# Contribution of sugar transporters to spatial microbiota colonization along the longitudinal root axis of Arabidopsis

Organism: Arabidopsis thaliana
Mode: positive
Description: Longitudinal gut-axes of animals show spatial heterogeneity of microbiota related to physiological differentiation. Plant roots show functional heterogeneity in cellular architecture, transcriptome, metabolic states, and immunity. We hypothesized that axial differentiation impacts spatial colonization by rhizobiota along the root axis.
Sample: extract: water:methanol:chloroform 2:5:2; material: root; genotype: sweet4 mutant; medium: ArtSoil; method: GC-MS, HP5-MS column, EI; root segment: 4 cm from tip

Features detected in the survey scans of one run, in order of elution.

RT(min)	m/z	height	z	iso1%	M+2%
14.00	171.0	2.2e3	-	-	-
14.00	169.0	1.7e3	-	-	-
14.00	117.0	8.5e3	-	-	-
14.00	292.1	4.5e3	-	-	-
14.00	305.1	9.0e3	-	-	-
14.00	129.0	7.9e3	-	-	-
14.00	333.1	7.6e3	1	33	15
14.00	219.0	2.8e3	-	-	-
14.00	141.0	2.0e3	-	-	-
14.00	99.0	1.9e3	-	-	-
14.00	293.1	1.8e3	-	-	-
14.01	143.0	4.3e3	-	-	-
14.01	319.1	4.1e3	-	-	-
14.01	115.0	3.7e3	-	-	-
14.01	306.1	3.2e3	-	-	-
14.01	222.0	2.4e3	-	-	-
14.01	307.1	2.0e3	1	28	-
14.01	163.0	1.8e3	-	-	-
14.01	211.0	1.5e4	1	16	17
14.01	465.2	1.1e4	1	42	24
14.01	257.1	1.0e4	-	-	-
14.01	133.0	9.2e3	-	-	-
14.01	183.0	8.9e3	-	-	-
14.01	285.0	3.8e3	1	30	28
14.01	229.0	3.7e3	-	-	-
14.01	185.0	3.3e3	-	-	-
14.01	301.0	2.9e3	1	34	-
14.01	215.0	2.9e3	-	-	-
14.01	259.0	2.7e3	-	-	-
14.01	190.0	2.3e3	-	-	-
14.01	221.0	7.1e3	-	-	-
14.01	231.1	5.7e3	-	-	-
14.01	67.0	4.4e3	-	-	-
14.01	303.1	3.2e3	-	-	-
14.01	245.0	2.2e3	-	-	-
14.08	160.1	2.2e3	-	-	-
14.08	258.2	8.1e3	1	27	9
14.08	132.0	8.0e3	-	-	-
14.08	145.1	4.6e3	-	-	-
14.08	201.1	1.9e3	-	-	-
14.08	257.0	1.7e3	-	-	-
14.09	129.0	6.6e3	-	-	-
14.09	217.1	1.5e4	-	-	-
14.09	204.1	6.8e3	-	-	-
14.10	218.1	5.2e3	-	-	-
14.10	437.2	2.1e3	1	46	29
14.10	209.1	6.2e3	-	-	-
14.10	205.1	2.9e3	-	-	-
14.10	119.0	2.6e3	-	-	-
14.10	194.0	2.3e3	-	-	-
14.10	210.0	1.7e3	-	-	-
14.11	118.0	8.1e3	-	-	-
14.11	224.1	5.6e3	-	-	-
14.11	191.0	3.8e3	-	-	-
14.11	219.1	4.2e3	-	-	-
14.11	189.0	3.8e3	-	-	-
14.11	231.1	3.2e3	-	-	-
14.12	292.1	1.0e4	1	30	17
14.12	333.1	9.9e3	1	34	17
14.12	305.1	3.9e3	-	-	-
14.12	271.1	1.7e3	-	-	-
14.12	277.1	2.2e3	-	-	-
14.20	174.1	3.2e3	-	-	-
14.26	379.1	3.2e3	1	32	19
14.28	204.1	4.1e3	-	-	-
14.28	103.0	7.5e3	-	-	-
14.28	205.1	3.4e3	-	-	-
14.28	117.0	7.0e3	-	-	-
14.28	231.1	5.3e3	-	-	-
14.28	116.0	3.3e3	-	-	-
14.29	129.0	1.1e4	-	-	-
14.29	89.0	4.4e3	-	-	-
14.29	143.0	3.8e3	-	-	-
14.29	172.1	2.5e3	-	-	-
14.29	176.0	2.1e3	-	-	-
14.29	200.0	2.0e3	-	-	-
14.29	232.0	1.7e3	-	-	-
14.29	133.0	1.2e4	-	-	-
14.29	244.1	2.2e3	-	-	-
14.30	292.1	2.6e3	-	-	-
14.30	203.0	2.0e3	-	-	-
14.30	218.1	4.9e3	-	-	-
14.31	83.0	2.5e3	-	-	-
14.31	257.0	3.2e3	-	-	-
14.31	333.1	2.0e3	-	-	-
14.32	335.1	7.2e3	-	-	-
14.32	243.1	4.6e3	-	-	-
14.32	336.1	2.8e3	-	-	-
14.32	163.0	2.0e3	-	-	-
14.32	271.0	2.9e3	-	-	-
14.33	319.1	1.7e3	-	-	-
14.35	347.1	2.1e3	-	-	-
14.36	264.1	1.0e4	1	26	10
14.37	192.0	1.8e3	-	-	-
14.37	279.1	2.4e3	-	-	-
14.39	221.1	8.9e3	1	23	13
14.39	295.0	3.3e3	-	-	-
14.39	281.0	3.6e3	-	-	-
14.39	242.0	2.1e3	-	-	-
14.39	217.1	1.2e4	-	-	-
14.39	219.1	4.1e3	-	-	-
14.39	159.0	2.7e3	-	-	-
14.40	307.1	2.9e3	1	30	21
14.41	345.1	2.3e3	1	39	-
14.43	405.1	1.2e4	1	38	21
14.43	156.0	7.7e3	-	-	-
14.43	253.0	2.4e3	-	-	-
14.43	327.0	1.4e4	1	32	21
14.43	343.0	3.6e3	1	33	-
14.43	249.0	2.7e3	1	29	-
14.44	213.1	5.1e3	-	-	-
14.44	388.9	1.7e3	1	41	23
14.44	228.1	1.2e4	1	22	8
14.46	241.1	2.5e3	-	-	-
14.47	179.0	4.7e3	1	22	-
14.50	157.0	5.5e3	-	-	-
14.50	317.0	1.7e3	-	-	-
14.50	245.1	2.5e3	-	-	-
14.51	173.1	7.7e3	-	-	-
14.51	245.0	2.2e3	-	-	-
14.51	316.1	4.6e3	-	-	-
14.51	231.0	1.8e3	-	-	-
14.53	172.0	2.6e3	-	-	-
14.53	277.1	4.7e3	-	-	-
14.54	364.1	3.1e3	-	-	-
14.58	89.0	6.5e3	-	-	-
14.59	129.0	1.3e4	-	-	-
14.59	365.2	9.1e3	1	32	17
14.59	220.1	8.8e3	-	-	-
14.59	345.1	5.0e3	1	36	26
14.59	301.1	3.8e3	-	-	-
14.59	163.0	3.6e3	1	16	22
14.59	375.2	3.5e3	-	-	-
14.59	169.0	3.2e3	-	-	-
14.59	233.1	3.0e3	-	-	-
14.59	117.0	1.5e4	-	-	-
14.59	435.2	5.9e3	1	33	21
14.59	221.1	5.2e3	-	-	-
14.59	145.1	3.6e3	-	-	-
14.59	361.1	3.3e3	1	35	29
14.59	336.1	3.0e3	1	29	11
14.59	271.0	2.9e3	-	-	-
14.59	185.0	2.8e3	-	-	-
14.59	197.0	2.6e3	-	-	-
14.59	291.0	2.5e3	-	-	-
14.59	466.1	2.4e3	1	37	25
14.59	270.0	2.2e3	-	-	-
14.59	269.0	1.9e3	-	-	-
14.59	406.1	1.7e3	-	-	-
14.59	159.0	1.4e4	-	-	-
14.59	191.1	1.3e4	1	17	-
14.59	143.0	1.1e4	-	-	-
14.59	319.1	9.2e3	1	29	21
14.59	186.1	9.1e3	-	-	-
14.59	335.1	7.7e3	-	-	-
14.59	229.1	6.1e3	-	-	-
14.59	85.0	4.9e3	-	-	-
14.59	160.0	4.7e3	-	-	-
14.59	87.0	3.7e3	-	-	-
14.59	113.0	3.2e3	-	-	-
14.59	161.0	3.2e3	-	-	-
14.59	118.0	3.1e3	-	-	-
14.59	227.0	2.4e3	-	-	-
14.59	272.0	2.2e3	-	-	-
14.59	177.0	1.9e3	-	-	-
14.59	343.0	1.9e3	-	-	-
14.59	150.9	1.7e3	-	-	-
14.60	99.0	1.6e4	-	-	-
14.60	132.0	1.6e4	-	-	-
14.60	101.0	1.5e4	-	-	-
14.60	259.1	1.4e4	-	-	-
14.60	246.1	1.1e4	-	-	-
14.60	203.0	1.1e4	-	-	-
14.60	102.0	1.1e4	-	-	-
14.60	158.0	1.1e4	-	-	-
14.60	242.1	1.1e4	-	-	-
14.60	115.0	1.0e4	-	-	-
14.60	318.1	9.7e3	-	-	-
14.60	215.1	8.7e3	-	-	-
14.60	260.1	8.4e3	-	-	-
14.60	86.0	8.0e3	-	-	-
14.60	175.0	7.7e3	-	-	-
14.60	315.1	7.6e3	-	-	-
14.60	302.1	7.2e3	-	-	-
14.60	257.1	6.9e3	-	-	-
14.60	231.1	6.5e3	-	-	-
14.60	84.0	6.3e3	-	-	-
14.60	200.0	6.2e3	-	-	-
14.60	329.1	6.1e3	-	-	-
14.60	314.1	5.9e3	-	-	-
14.60	216.1	5.8e3	-	-	-
14.60	70.0	5.4e3	-	-	-
14.60	230.1	5.4e3	-	-	-
14.60	303.1	4.9e3	-	-	-
14.60	155.0	4.8e3	-	-	-
14.60	199.0	4.6e3	-	-	-
14.60	141.0	4.4e3	-	-	-
14.60	285.1	4.4e3	-	-	-
14.60	142.0	4.3e3	-	-	-
14.60	71.1	4.3e3	-	-	-
